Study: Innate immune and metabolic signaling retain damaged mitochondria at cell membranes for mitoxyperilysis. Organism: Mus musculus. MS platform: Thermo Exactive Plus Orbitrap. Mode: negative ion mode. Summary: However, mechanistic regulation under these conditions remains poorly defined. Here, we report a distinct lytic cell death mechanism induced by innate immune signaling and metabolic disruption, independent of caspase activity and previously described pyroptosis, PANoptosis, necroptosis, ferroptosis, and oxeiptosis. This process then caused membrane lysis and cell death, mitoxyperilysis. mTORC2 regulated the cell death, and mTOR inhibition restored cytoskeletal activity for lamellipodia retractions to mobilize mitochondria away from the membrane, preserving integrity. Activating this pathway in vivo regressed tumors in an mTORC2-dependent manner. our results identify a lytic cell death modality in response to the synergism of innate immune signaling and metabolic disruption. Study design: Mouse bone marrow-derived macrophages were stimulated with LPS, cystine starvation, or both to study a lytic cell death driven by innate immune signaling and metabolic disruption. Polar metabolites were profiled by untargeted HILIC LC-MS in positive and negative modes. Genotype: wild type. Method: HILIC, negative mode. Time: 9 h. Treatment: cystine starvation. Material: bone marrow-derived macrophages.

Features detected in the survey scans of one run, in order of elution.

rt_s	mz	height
480	178.8153	5.1e4
482	123.0122	7.4e5
482	137.0278	7.0e5
482	115.0764	5.2e5
482	353.0488	2.4e5
482	183.0331	2.3e5
482	129.0919	2.2e5
482	163.0434	1.8e5
482	771.5222	9.0e4
482	196.0284	8.2e4
482	62.9848	8.1e4
482	80.9648	6.3e4
482	200.0022	5.1e4
485	101.0608	1.2e6
485	172.9914	1.1e6
485	151.0168	1.0e6
485	159.0299	8.8e5
485	183.9999	4.6e5
485	145.0506	3.9e5
485	173.0454	3.5e5
485	118.9905	2.0e5
485	329.1524	1.7e5
485	140.0102	1.6e5
485	211.0587	1.1e5
485	179.0714	8.7e4
485	199.1338	8.7e4
485	169.0506	6.2e4
485	136.9912	4.6e4
485	327.2540	4.2e4
487	183.1027	1.1e6
487	157.0870	9.3e5
487	217.1080	7.0e5
487	127.0401	6.5e5
487	255.2328	5.2e5
487	213.0556	5.2e5
487	261.0224	5.1e5
487	112.9994	5.0e5
487	283.2640	4.2e5
487	164.0354	4.0e5
487	215.0924	3.5e5
487	195.0662	2.4e5
487	141.0557	1.8e5
487	185.1182	1.7e5
487	248.0796	1.6e5
487	197.0818	1.5e5
487	775.5549	1.5e5
487	278.1162	1.5e5
487	139.0764	1.1e5
487	162.0196	1.0e5
487	281.2483	9.4e4
487	269.1389	8.5e4
487	313.2382	8.2e4
487	719.4894	6.9e4
487	115.0039	6.1e4
487	97.0294	5.8e4
487	341.2696	5.0e4
487	141.0921	4.6e4
487	166.0148	4.6e4
487	200.9862	4.3e4
487	199.0070	4.1e4
489	166.0180	1.2e6
489	173.1183	1.1e6
489	85.0293	9.7e5
489	163.0402	9.4e5
489	141.0170	9.1e5
489	747.5204	8.7e5
489	301.1656	7.9e5
489	216.9812	7.6e5
489	773.5376	6.8e5
489	99.0088	6.3e5
489	244.1375	6.3e5
489	319.0757	6.2e5
489	131.0714	6.0e5
489	149.0608	5.6e5
489	87.0086	5.5e5
489	159.0663	4.8e5
489	231.1236	4.6e5
489	143.0713	4.6e5
489	201.1132	4.5e5
489	286.1844	4.3e5
489	187.0976	4.3e5
489	272.1687	4.2e5
489	370.2786	4.1e5
489	307.0976	3.9e5
489	265.0746	3.4e5
489	155.0713	3.3e5
489	147.0122	3.1e5
489	137.0244	2.9e5
489	239.0594	2.9e5
489	159.1027	2.8e5
489	116.9724	2.8e5
489	328.2314	2.6e5
489	60.0167	2.5e5
489	131.0349	2.4e5
489	342.2472	2.3e5
489	300.2001	2.3e5
489	101.0244	2.2e5
489	314.2157	2.1e5
489	745.5045	2.0e5
489	196.0284	2.0e5
489	149.0244	1.9e5
489	426.3413	1.9e5
489	99.0452	1.9e5
489	267.0904	1.8e5
489	75.0084	1.8e5
489	197.0431	1.7e5
489	98.0247	1.7e5
489	202.0543	1.7e5
489	271.2275	1.7e5
489	61.0176	1.6e5
489	185.0819	1.6e5
489	211.0975	1.6e5
489	139.9990	1.6e5
489	78.9856	1.6e5
489	114.9342	1.5e5
489	356.2628	1.5e5
489	173.0818	1.5e5
489	113.0245	1.4e5
489	199.0975	1.4e5
489	251.0923	1.4e5
489	227.1288	1.4e5
489	311.1685	1.4e5
489	171.0662	1.4e5
489	325.1842	1.3e5
489	187.0611	1.2e5
489	229.1077	1.1e5
489	243.1234	1.1e5
489	135.0451	1.1e5
489	333.0915	1.1e5
489	185.0454	1.1e5
489	315.1813	1.1e5
489	165.0193	1.0e5
489	201.0768	1.0e5
489	227.0923	1.0e5
489	297.2433	9.5e4
489	187.1339	9.3e4
489	339.1999	9.0e4
489	299.2590	8.9e4
489	406.2552	8.6e4
489	157.0506	8.3e4
489	96.9600	8.3e4
489	297.0857	8.0e4
489	152.0023	8.0e4
489	203.0925	7.9e4
489	241.1079	7.7e4
489	179.0350	7.7e4
489	136.8630	7.7e4
489	273.1342	7.2e4
489	103.0401	7.0e4
489	721.5059	6.9e4
489	341.1969	6.9e4
489	215.1286	6.8e4
489	243.1599	6.8e4
489	189.0768	6.7e4
489	265.1476	6.7e4
489	72.9927	6.6e4
489	259.1183	6.5e4
489	155.0017	6.4e4
489	241.1445	6.0e4
489	239.0925	5.9e4
489	127.0764	5.9e4
489	213.1133	5.8e4
489	146.0247	5.7e4
489	229.1444	5.7e4
489	199.0612	5.7e4
489	113.0608	5.6e4
489	137.9866	5.6e4
489	321.0913	5.6e4
489	178.0179	5.6e4
489	285.2069	5.5e4
489	417.2411	5.2e4
489	186.1135	5.2e4
489	160.0615	5.1e4
489	305.0963	5.1e4
489	186.0771	5.1e4
489	243.1961	5.1e4
489	126.0019	4.9e4
489	151.0401	4.8e4
489	237.0768	4.8e4
489	160.0405	4.8e4
489	257.1028	4.7e4
489	257.1391	4.7e4
489	174.0229	4.6e4
489	280.1137	4.5e4
489	175.0611	4.4e4
489	257.1757	4.3e4
489	229.0714	4.2e4
489	126.9051	4.1e4
489	262.0580	4.1e4
492	172.9987	8.6e5
492	129.0195	8.5e5
492	145.0871	8.2e5
492	71.0498	6.0e5
492	71.0135	4.7e5
492	886.5575	3.2e5
492	241.0303	2.3e5
492	174.9958	2.0e5
492	509.2881	2.0e5
492	883.5386	1.8e5
492	862.5579	1.7e5
492	237.0913	1.6e5
492	406.1984	1.4e5
492	88.0039	1.3e5
492	170.0822	1.3e5
492	69.0342	1.3e5
492	261.0071	1.2e5
492	288.0721	1.1e5
492	288.1272	9.9e4
492	128.0354	9.8e4
492	243.0272	8.5e4
492	118.9694	8.5e4
492	180.0335	7.4e4
492	150.0421	6.8e4
492	116.0354	5.8e4
492	247.1185	5.4e4
492	152.9958	4.9e4
492	265.1079	4.7e4
494	153.0317	9.4e4
494	859.5393	8.8e4
494	327.0670	5.7e4
494	858.5264	4.8e4
497	138.0561	9.4e5
497	125.0244	7.7e5
497	73.0291	2.4e5
497	182.0458	1.3e5
497	134.8662	9.6e4
497	740.5024	6.6e4
497	215.0327	6.0e4
497	155.0294	5.2e4
497	766.5199	4.7e4
497	300.0674	4.1e4
497	284.7746	4.1e4
499	119.9470	8.5e5
499	146.9660	4.2e5
499	136.8775	2.7e5
499	121.9441	2.5e5
499	138.8754	2.4e5
499	208.8452	2.1e5
499	176.0387	1.9e5
499	140.8725	6.3e4
499	110.8990	6.1e4
499	248.0343	4.8e4
502	192.0666	1.2e5
502	328.7565	9.5e4
504	270.7977	3.6e5
504	212.8393	1.3e5
504	330.7535	4.4e4
507	150.8867	7.4e5
507	152.8838	7.1e5
507	268.8008	6.3e5
507	266.8037	3.2e5
507	210.8423	2.8e5
507	272.7948	1.1e5
507	324.7624	6.2e4
509	349.1059	2.5e5
509	154.8808	1.9e5
509	206.0821	8.0e4
509	231.0807	7.2e4
509	325.1292	5.7e4
509	818.6317	5.2e4
509	227.0131	4.2e4
509	444.6737	4.2e4
512	326.7595	1.1e5
514	221.8523	4.1e5
514	219.8553	4.0e5
514	201.8020	2.3e5
514	300.0393	1.8e5
514	193.8155	1.1e5
514	225.9336	1.1e5
514	243.8995	1.1e5
514	223.8494	1.1e5
514	201.8891	9.3e4
514	162.8391	9.2e4
514	160.8420	9.2e4
514	245.8964	6.7e4
514	293.0543	6.1e4
514	203.8863	5.5e4
514	386.7152	5.0e4
514	198.8083	4.6e4
514	141.8681	4.6e4
519	336.0516	6.3e4
519	333.0567	4.5e4
522	134.8653	9.5e5
524	103.0401	3.3e5
524	70.9457	1.7e5
524	72.9428	1.5e5
524	108.9019	9.4e4
524	142.9729	5.1e4
526	734.5366	6.8e5
526	406.1984	4.0e5
526	442.1750	3.2e5
526	479.1476	1.2e5
526	449.1736	1.1e5
526	410.1522	1.0e5
526	167.8367	9.5e4
526	374.1755	7.6e4
526	465.1683	5.3e4
526	412.1492	4.6e4
526	152.9395	4.6e4
526	211.0610	4.5e4
526	481.1447	4.5e4
526	162.0230	4.3e4
529	245.1028	1.1e5
529	238.0309	1.1e5
531	136.8917	7.0e5
531	71.0135	7.0e5
531	125.9002	3.4e5
531	74.0244	3.1e5
531	228.0432	2.6e5
531	220.0648	1.6e5
531	250.0250	9.6e4
531	188.0354	7.7e4
531	230.0401	7.1e4
534	123.9021	7.2e5
534	404.1861	2.8e5
534	125.8992	2.0e5
534	175.0976	5.9e4
534	275.1034	5.1e4
536	172.0980	7.6e5
536	134.0612	6.6e5
536	438.1703	4.3e5
536	861.5546	3.7e5
536	118.9269	3.3e5
536	75.0084	3.1e5
536	71.0498	2.6e5
536	277.1191	2.1e5
536	145.0870	2.1e5
536	199.0976	1.4e5
536	127.8973	1.3e5
536	97.0294	1.3e5
536	128.0353	1.2e5
536	233.1029	9.2e4
536	137.9405	8.6e4
536	236.0094	7.4e4
536	127.0401	7.1e4
536	78.9857	6.6e4
536	184.0979	6.0e4
536	124.0073	5.7e4
536	159.0412	4.8e4
539	283.2641	1.1e6
539	255.2328	1.0e6
539	60.0167	9.4e5
539	129.0558	9.0e5
539	87.0086	7.1e5
539	134.0473	6.3e5
539	89.0243	5.0e5
539	197.0431	5.0e5
539	61.0176	4.5e5
539	88.0039	4.4e5
539	157.1234	3.8e5
539	131.0350	3.7e5
539	169.0870	3.6e5
539	144.0455	3.4e5
539	155.0018	3.4e5
539	159.0663	3.3e5
539	114.9342	3.1e5
539	143.0714	3.0e5
539	87.0450	2.8e5
539	265.0747	2.8e5
539	244.1374	2.6e5
539	171.1027	2.4e5
539	135.9451	2.4e5
539	101.0244	2.3e5
539	119.0170	2.3e5
539	233.1545	2.2e5
539	233.0276	2.1e5
539	281.2483	2.1e5
539	101.0608	1.9e5
539	833.5213	1.8e5
539	153.9816	1.7e5
539	157.0870	1.7e5
539	99.0451	1.7e5
539	151.0401	1.7e5
539	149.0607	1.6e5
539	171.1390	1.5e5
539	356.1033	1.4e5
539	96.9601	1.4e5
539	137.0244	1.3e5
539	341.1969	1.3e5
539	171.0663	1.2e5
539	303.2327	1.2e5
539	99.0087	1.2e5
539	133.0506	1.1e5
539	143.1077	1.1e5
539	155.0714	1.1e5
539	296.0821	1.0e5
539	164.0353	1.0e5
539	289.0869	9.8e4
539	145.0506	9.7e4
539	185.0819	9.3e4
539	227.2015	9.3e4
539	158.0611	9.2e4
539	253.0692	8.5e4
539	173.1183	8.5e4
539	149.0277	8.4e4
539	147.0452	8.2e4
539	115.0764	7.8e4
539	152.9958	7.5e4
539	136.0404	7.5e4
539	80.9649	7.2e4
